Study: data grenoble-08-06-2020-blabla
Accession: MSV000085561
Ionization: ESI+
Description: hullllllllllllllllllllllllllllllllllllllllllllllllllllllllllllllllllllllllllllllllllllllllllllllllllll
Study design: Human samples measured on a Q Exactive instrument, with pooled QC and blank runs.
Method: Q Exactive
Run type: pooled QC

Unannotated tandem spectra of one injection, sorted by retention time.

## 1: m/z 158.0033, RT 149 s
strong (>30%): 97.0083 125.0029
medium (5-30%): 78.9978 106.9925
weak (<5%): 55.9353 128.9508 130.0655 146.9617

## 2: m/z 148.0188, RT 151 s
strong (>30%): 92.9473 97.0080 102.0926 120.0447 120.0564 130.0290

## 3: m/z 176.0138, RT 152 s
strong (>30%): 97.0082 125.0029
medium (5-30%): 78.9978 106.9925 128.9513 146.9615 158.0030 176.0137
weak (<5%): 55.9353 102.0556 130.0652 148.0184 153.9562

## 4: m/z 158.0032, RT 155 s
strong (>30%): 97.0082 125.0029
medium (5-30%): 55.9353 78.9978 106.9924
weak (<5%): 128.9508 146.9615 153.9561

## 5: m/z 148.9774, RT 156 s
strong (>30%): 52.9450 73.0476 91.0581 93.0705 107.0854 121.0286

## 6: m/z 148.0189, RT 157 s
strong (>30%): 92.0501 97.0082 112.8819 138.0342 148.0194

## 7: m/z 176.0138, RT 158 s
strong (>30%): 125.0029
medium (5-30%): 78.9977 97.0082 106.9924 128.9511 146.9614 158.0030 176.0136
weak (<5%): 55.9353 102.0554 135.9454 148.0186 153.9568

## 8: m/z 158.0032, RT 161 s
strong (>30%): 97.0082 125.0029
medium (5-30%): 78.9978 106.9925
weak (<5%): 55.9353 128.9510 146.9614

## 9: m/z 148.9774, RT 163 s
strong (>30%): 67.0548 91.0580 93.0372 121.0288 131.0481

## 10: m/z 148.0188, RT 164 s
strong (>30%): 62.0412 84.0451 92.0505 97.0083 110.0804 120.0557 130.0293 130.0874 138.0349

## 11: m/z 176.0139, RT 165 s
strong (>30%): 97.0082 125.0028
medium (5-30%): 78.9976 106.9924 128.9512 146.9613 158.0033 176.0137
weak (<5%): 55.9353 102.0554 135.9453 148.0188 153.9563

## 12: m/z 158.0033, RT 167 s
strong (>30%): 97.0082 125.0029
medium (5-30%): 78.9978 106.9925
weak (<5%): 55.9353 146.9615
